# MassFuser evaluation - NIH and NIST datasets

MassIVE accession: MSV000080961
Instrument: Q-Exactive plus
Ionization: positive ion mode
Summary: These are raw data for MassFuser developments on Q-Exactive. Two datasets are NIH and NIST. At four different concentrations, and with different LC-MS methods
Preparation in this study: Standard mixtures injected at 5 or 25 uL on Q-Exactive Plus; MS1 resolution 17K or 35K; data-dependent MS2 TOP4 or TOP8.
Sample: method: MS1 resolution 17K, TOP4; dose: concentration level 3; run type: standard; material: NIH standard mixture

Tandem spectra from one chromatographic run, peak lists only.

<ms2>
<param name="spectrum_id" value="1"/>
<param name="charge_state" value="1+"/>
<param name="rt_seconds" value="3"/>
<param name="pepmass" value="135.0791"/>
<mz>93.045 94.053 135.079 84.032</mz>
<rel>100 94 59 10</rel>
</ms2>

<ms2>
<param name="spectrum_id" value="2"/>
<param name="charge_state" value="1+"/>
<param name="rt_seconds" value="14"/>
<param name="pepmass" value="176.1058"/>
<mz>135.079 176.106 134.071 82.053 108.068 94.053 95.060 153.090 161.082</mz>
<rel>100 49 42 21 13 11 11 6 5</rel>
</ms2>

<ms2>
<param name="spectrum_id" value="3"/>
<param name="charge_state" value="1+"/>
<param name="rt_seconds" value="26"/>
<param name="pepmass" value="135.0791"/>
<mz>93.045 94.053 135.079 84.032</mz>
<rel>100 89 57 10</rel>
</ms2>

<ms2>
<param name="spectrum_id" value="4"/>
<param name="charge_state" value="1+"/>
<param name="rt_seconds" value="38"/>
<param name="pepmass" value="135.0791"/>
<mz>93.045 94.053 135.079 84.032</mz>
<rel>100 90 56 9</rel>
</ms2>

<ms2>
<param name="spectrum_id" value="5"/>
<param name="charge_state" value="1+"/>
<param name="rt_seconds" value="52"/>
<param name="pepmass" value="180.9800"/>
<mz>84.960 111.968 180.984 129.979 174.985 159.007 116.986 162.974 134.997 98.975</mz>
<rel>100 64 33 24 22 22 21 19 19 17</rel>
</ms2>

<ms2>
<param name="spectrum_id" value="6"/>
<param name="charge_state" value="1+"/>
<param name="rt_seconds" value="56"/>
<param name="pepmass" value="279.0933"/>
<mz>279.093 149.023 219.058 237.909 213.923 228.913 200.919 256.908 214.924 84.960</mz>
<rel>100 28 25 10 9 9 9 9 8 5</rel>
</ms2>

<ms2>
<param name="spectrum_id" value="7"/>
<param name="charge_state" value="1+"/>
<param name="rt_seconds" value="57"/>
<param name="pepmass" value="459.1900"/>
<mz>459.195 314.122 81.923 227.132 375.423 103.141 89.060 240.086</mz>
<rel>100 11 7 7 6 6 6 6</rel>
</ms2>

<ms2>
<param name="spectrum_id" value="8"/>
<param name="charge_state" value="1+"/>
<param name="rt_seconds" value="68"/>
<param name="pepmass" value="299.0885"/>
<mz>299.089 227.032 101.004 230.741 243.298 97.027 243.831 112.964 197.228 56.904</mz>
<rel>100 46 14 8 7 7 7 6 6 5</rel>
</ms2>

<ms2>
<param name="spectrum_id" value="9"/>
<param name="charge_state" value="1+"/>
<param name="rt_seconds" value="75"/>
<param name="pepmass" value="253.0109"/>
<mz>99.987 117.998 136.008 58.961 229.995 206.979 211.984 154.019 90.977 188.968</mz>
<rel>100 78 66 39 36 34 33 29 24 15</rel>
</ms2>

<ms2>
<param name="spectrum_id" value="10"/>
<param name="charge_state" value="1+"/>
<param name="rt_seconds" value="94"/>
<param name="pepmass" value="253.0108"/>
<mz>136.008 99.987 117.998 211.984 229.995 58.961 206.979 59.050 188.969 115.965</mz>
<rel>100 94 71 40 37 37 34 33 16 10</rel>
</ms2>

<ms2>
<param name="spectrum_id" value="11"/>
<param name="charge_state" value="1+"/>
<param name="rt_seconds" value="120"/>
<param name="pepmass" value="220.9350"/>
<mz>90.977 174.985 198.002</mz>
<rel>100 30 15</rel>
</ms2>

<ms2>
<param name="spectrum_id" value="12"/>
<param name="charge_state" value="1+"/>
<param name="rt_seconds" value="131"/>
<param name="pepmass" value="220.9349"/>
<mz>90.977 174.985 198.002</mz>
<rel>100 30 13</rel>
</ms2>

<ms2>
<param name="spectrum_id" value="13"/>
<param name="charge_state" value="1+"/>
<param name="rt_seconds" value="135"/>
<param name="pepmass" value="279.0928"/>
<mz>279.093 149.024 219.058 228.915 214.924 213.923 237.908 84.960 143.086 200.920</mz>
<rel>100 32 27 11 9 8 8 6 6 6</rel>
</ms2>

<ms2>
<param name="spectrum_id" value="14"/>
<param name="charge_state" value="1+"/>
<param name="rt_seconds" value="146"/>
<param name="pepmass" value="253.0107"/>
<mz>136.008 99.987 117.997 211.984 58.961 188.969 229.995 206.979 154.019 76.971</mz>
<rel>100 99 80 43 43 39 36 28 13 10</rel>
</ms2>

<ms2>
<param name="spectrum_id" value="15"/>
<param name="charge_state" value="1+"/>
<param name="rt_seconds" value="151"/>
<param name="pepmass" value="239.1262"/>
<mz>239.126 89.060 216.951 215.919 103.980 84.960 121.990 163.063 63.081 87.954</mz>
<rel>100 14 5 5 4 4 4 3 3 3</rel>
</ms2>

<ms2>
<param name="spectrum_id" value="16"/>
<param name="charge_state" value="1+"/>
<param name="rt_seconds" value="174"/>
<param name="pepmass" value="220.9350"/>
<mz>90.977 174.985 198.002</mz>
<rel>100 28 17</rel>
</ms2>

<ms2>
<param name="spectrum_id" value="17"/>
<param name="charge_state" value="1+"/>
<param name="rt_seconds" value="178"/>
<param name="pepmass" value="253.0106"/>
<mz>136.008 99.987 117.997 229.996 211.985 58.961 206.980 90.977 154.019 115.965</mz>
<rel>100 96 84 45 39 36 28 17 16 11</rel>
</ms2>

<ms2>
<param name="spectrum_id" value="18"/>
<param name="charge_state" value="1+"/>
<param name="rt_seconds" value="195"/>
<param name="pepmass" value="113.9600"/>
<mz>72.937 71.029 90.948 96.081 55.935 113.964 80.034 91.001 108.959 90.001</mz>
<rel>100 71 46 23 13 13 11 11 10 6</rel>
</ms2>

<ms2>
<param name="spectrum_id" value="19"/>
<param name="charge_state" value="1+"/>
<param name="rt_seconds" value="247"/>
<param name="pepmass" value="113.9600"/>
<mz>72.937 71.029 90.948 96.081 80.035 55.935 113.964 91.001 108.958</mz>
<rel>100 92 47 26 21 16 14 12 7</rel>
</ms2>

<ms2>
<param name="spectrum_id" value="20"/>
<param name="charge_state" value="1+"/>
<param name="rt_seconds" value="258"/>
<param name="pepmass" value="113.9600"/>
<mz>72.937 71.029 90.948 96.081 55.935 113.964 80.035 91.001 108.958 90.001</mz>
<rel>100 70 39 21 16 12 12 10 8 6</rel>
</ms2>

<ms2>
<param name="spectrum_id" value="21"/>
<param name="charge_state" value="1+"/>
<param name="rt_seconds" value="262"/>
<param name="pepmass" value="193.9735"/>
<mz>135.044 58.066 58.961</mz>
<rel>100 29 9</rel>
</ms2>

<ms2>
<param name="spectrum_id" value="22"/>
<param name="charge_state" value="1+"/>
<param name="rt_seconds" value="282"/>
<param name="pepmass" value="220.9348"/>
<mz>90.977 174.985 198.001</mz>
<rel>100 30 14</rel>
</ms2>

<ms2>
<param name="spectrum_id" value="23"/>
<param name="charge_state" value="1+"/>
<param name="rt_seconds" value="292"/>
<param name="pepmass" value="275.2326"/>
<mz>99.987 211.984 117.998 212.164 229.996 58.961 206.979 188.968 210.950 76.971</mz>
<rel>100 65 59 56 39 35 30 28 9 8</rel>
</ms2>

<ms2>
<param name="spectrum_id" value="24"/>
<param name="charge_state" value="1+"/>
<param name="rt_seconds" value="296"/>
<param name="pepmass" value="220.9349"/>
<mz>90.977 174.985 198.001 121.101</mz>
<rel>100 24 16 12</rel>
</ms2>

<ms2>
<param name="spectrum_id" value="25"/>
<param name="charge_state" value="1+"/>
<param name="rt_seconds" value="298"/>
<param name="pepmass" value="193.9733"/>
<mz>135.044 58.066 58.961 107.049</mz>
<rel>100 32 6 5</rel>
</ms2>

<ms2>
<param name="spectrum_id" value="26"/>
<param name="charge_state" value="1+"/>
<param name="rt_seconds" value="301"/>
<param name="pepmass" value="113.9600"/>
<mz>71.029 72.937 90.948 80.035 96.081 91.001 55.935 113.964 108.958 99.006</mz>
<rel>100 64 28 20 15 13 11 8 7 5</rel>
</ms2>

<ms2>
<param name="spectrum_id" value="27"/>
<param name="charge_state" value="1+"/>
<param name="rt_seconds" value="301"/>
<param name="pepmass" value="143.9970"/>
<mz>84.960 122.019 79.018 102.970 121.966 88.023 120.024 70.013 120.981 56.965</mz>
<rel>100 61 37 20 19 17 9 6 6 5</rel>
</ms2>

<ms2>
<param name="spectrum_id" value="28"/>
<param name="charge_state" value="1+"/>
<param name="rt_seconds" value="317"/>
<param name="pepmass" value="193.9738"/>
<mz>135.044 58.066 58.961 107.050</mz>
<rel>100 29 8 4</rel>
</ms2>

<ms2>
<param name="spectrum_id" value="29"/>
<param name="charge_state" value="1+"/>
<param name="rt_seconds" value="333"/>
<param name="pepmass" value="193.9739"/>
<mz>135.044 58.066 58.961 107.049</mz>
<rel>100 29 7 4</rel>
</ms2>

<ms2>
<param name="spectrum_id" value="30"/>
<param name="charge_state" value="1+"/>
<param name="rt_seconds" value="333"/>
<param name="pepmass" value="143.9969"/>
<mz>84.960 122.019 79.018 88.023 102.970 121.966 70.013 120.024 120.981 56.965</mz>
<rel>100 64 55 27 21 21 9 8 7 6</rel>
</ms2>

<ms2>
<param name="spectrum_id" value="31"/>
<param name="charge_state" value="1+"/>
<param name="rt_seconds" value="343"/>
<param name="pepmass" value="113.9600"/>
<mz>71.029 72.937 90.948 96.081 80.035 91.001 55.935 90.001 113.964 99.006</mz>
<rel>100 59 24 21 19 15 10 9 8 6</rel>
</ms2>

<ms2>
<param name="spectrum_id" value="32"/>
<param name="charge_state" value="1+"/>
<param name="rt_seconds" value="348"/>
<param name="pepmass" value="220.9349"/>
<mz>90.977 174.985 198.001</mz>
<rel>100 25 12</rel>
</ms2>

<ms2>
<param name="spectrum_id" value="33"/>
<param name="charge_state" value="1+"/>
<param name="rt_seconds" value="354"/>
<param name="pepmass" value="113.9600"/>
<mz>71.029 72.937 90.948 80.035 96.081 91.001 55.935 90.001 113.964 62.024</mz>
<rel>100 66 28 20 20 16 13 9 8 5</rel>
</ms2>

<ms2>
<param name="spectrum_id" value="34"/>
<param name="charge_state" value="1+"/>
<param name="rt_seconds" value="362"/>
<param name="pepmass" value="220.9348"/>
<mz>90.977 174.985 198.001 161.060 203.180</mz>
<rel>100 24 16 6 5</rel>
</ms2>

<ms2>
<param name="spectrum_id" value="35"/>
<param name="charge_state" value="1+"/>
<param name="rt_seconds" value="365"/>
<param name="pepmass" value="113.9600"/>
<mz>71.029 72.937 90.948 80.035 96.081 55.935 91.001 90.001 113.964 99.006</mz>
<rel>100 57 22 21 18 15 11 7 7 6</rel>
</ms2>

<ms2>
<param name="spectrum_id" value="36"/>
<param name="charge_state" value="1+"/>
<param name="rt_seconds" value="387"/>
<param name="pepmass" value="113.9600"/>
<mz>71.029 72.937 90.948 80.035 91.001 96.081 55.935 90.001 62.024 99.006</mz>
<rel>100 44 21 18 16 16 12 8 6 4</rel>
</ms2>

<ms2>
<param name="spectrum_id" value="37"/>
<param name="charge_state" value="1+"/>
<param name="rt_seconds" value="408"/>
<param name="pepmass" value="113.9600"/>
<mz>71.029 72.937 80.035 90.948 96.081 55.935 91.001 90.001 100.006 100.024</mz>
<rel>100 51 19 18 15 15 14 8 6 5</rel>
</ms2>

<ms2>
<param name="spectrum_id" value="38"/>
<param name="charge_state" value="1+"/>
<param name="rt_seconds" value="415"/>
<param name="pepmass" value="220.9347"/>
<mz>90.977 174.985 198.001 84.960</mz>
<rel>100 22 14 4</rel>
</ms2>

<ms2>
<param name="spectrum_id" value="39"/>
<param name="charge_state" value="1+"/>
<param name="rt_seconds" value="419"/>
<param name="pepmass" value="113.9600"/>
<mz>71.029 72.937 80.035 90.948 96.081 91.001 55.935 90.001 113.964 62.024</mz>
<rel>100 40 18 17 16 16 12 9 6 5</rel>
</ms2>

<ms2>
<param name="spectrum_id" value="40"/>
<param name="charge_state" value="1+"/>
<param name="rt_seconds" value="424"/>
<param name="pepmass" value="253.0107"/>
<mz>136.008 117.998 99.987 115.964 90.977 154.018 206.979 58.961 229.994 97.992</mz>
<rel>100 69 53 34 27 15 14 12 11 9</rel>
</ms2>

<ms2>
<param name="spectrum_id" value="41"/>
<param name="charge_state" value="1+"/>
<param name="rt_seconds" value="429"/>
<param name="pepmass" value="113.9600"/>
<mz>71.029 72.937 80.034 90.948 91.001 96.081 55.935 90.001 99.006 113.964</mz>
<rel>100 39 21 16 14 13 12 6 6 6</rel>
</ms2>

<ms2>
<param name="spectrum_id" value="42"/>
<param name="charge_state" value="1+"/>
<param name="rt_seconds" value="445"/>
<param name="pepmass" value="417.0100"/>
<mz>339.990 366.980 340.998 355.014 274.337 350.350 410.388 104.936</mz>
<rel>100 50 43 33 6 5 5 4</rel>
</ms2>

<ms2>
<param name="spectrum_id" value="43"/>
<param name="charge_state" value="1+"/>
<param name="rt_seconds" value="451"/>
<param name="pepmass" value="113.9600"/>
<mz>71.029 72.937 80.035 91.001 90.948 96.081 55.935 90.001 99.006 71.930</mz>
<rel>100 30 18 17 16 15 11 10 6 6</rel>
</ms2>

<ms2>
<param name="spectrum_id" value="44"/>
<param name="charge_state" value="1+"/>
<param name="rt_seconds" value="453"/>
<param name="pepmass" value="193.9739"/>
<mz>135.044 58.066 58.961 107.049</mz>
<rel>100 32 5 4</rel>
</ms2>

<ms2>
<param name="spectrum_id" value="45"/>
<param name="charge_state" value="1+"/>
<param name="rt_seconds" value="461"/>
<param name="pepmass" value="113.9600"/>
<mz>71.029 72.937 80.035 91.001 96.081 90.948 55.935 90.001 99.006 113.964</mz>
<rel>100 31 18 14 13 13 9 8 7 5</rel>
</ms2>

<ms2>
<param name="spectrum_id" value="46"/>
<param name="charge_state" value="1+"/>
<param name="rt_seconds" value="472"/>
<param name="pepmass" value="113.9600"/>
<mz>71.029 72.937 80.035 96.081 91.001 55.935 90.948 90.001 99.006 100.006</mz>
<rel>100 35 19 15 15 13 12 11 6 6</rel>
</ms2>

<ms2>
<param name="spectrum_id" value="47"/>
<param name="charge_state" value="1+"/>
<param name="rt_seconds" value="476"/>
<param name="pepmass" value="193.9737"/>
<mz>135.044 58.066 58.961</mz>
<rel>100 30 4</rel>
</ms2>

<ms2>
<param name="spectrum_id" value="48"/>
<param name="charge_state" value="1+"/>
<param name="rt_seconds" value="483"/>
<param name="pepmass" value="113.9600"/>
<mz>71.029 72.937 91.001 80.035 96.081 90.948 90.001 99.006 55.935 100.006</mz>
<rel>100 26 18 16 14 13 9 8 7 5</rel>
</ms2>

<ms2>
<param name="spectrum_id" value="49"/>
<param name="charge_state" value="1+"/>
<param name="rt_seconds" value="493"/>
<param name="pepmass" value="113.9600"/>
<mz>71.029 80.035 72.937 96.081 91.001 90.948 90.001 55.935 99.006 62.024</mz>
<rel>100 22 22 14 13 11 9 9 5 5</rel>
</ms2>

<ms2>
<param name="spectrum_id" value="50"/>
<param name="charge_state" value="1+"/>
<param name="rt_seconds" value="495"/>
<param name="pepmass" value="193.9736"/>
<mz>135.044 58.066 107.049</mz>
<rel>100 33 5</rel>
</ms2>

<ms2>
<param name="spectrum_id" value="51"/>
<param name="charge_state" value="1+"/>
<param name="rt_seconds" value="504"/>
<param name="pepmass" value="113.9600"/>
<mz>71.029 72.937 80.035 91.001 96.081 90.948 55.935 99.006 90.001 62.024</mz>
<rel>100 26 25 18 14 11 10 9 8 7</rel>
</ms2>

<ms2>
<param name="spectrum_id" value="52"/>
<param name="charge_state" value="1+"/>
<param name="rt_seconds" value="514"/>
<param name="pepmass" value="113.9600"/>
<mz>71.029 72.937 91.001 80.035 96.081 90.948 90.001 55.935 99.006 100.006</mz>
<rel>100 23 17 14 10 10 8 8 6 5</rel>
</ms2>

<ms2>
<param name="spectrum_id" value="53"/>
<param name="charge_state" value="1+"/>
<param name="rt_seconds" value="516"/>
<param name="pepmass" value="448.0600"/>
<mz>339.990 366.977 355.014 340.995 399.005 320.045</mz>
<rel>100 53 47 12 11 8</rel>
</ms2>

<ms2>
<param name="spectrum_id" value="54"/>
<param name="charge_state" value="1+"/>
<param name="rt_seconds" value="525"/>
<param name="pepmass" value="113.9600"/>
<mz>71.029 72.937 80.035 90.001 91.001 96.081 90.948 55.935 99.006 62.024</mz>
<rel>100 22 20 16 13 12 11 9 9 7</rel>
</ms2>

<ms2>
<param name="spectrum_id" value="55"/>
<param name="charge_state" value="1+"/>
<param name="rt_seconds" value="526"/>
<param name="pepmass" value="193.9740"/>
<mz>135.044 58.066 107.049 58.961</mz>
<rel>100 29 5 5</rel>
</ms2>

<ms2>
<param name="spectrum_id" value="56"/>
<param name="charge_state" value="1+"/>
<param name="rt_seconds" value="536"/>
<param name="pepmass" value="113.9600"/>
<mz>71.029 72.937 91.001 80.035 90.948 90.001 96.081 100.006 55.935 99.006</mz>
<rel>100 22 22 18 13 13 12 7 6 6</rel>
</ms2>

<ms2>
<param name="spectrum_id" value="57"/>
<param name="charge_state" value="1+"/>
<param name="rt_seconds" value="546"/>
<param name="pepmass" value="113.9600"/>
<mz>71.029 80.035 72.937 91.001 90.001 96.081 99.006 90.948 100.006 55.935</mz>
<rel>100 20 20 16 12 11 8 7 6 6</rel>
</ms2>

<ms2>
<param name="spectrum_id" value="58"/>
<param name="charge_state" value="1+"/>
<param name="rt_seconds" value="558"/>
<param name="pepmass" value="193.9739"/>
<mz>135.044 58.066 107.049</mz>
<rel>100 31 5</rel>
</ms2>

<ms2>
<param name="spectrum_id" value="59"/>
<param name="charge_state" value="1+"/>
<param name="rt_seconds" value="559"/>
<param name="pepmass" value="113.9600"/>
<mz>71.029 72.937 80.035 91.001 90.001 96.081 99.006 90.948 55.935 100.024</mz>
<rel>100 19 18 17 12 9 8 8 7 5</rel>
</ms2>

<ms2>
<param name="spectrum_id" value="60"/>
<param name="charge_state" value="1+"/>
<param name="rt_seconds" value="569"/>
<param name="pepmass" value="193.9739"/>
<mz>135.044 58.066 107.049 58.961</mz>
<rel>100 33 5 4</rel>
</ms2>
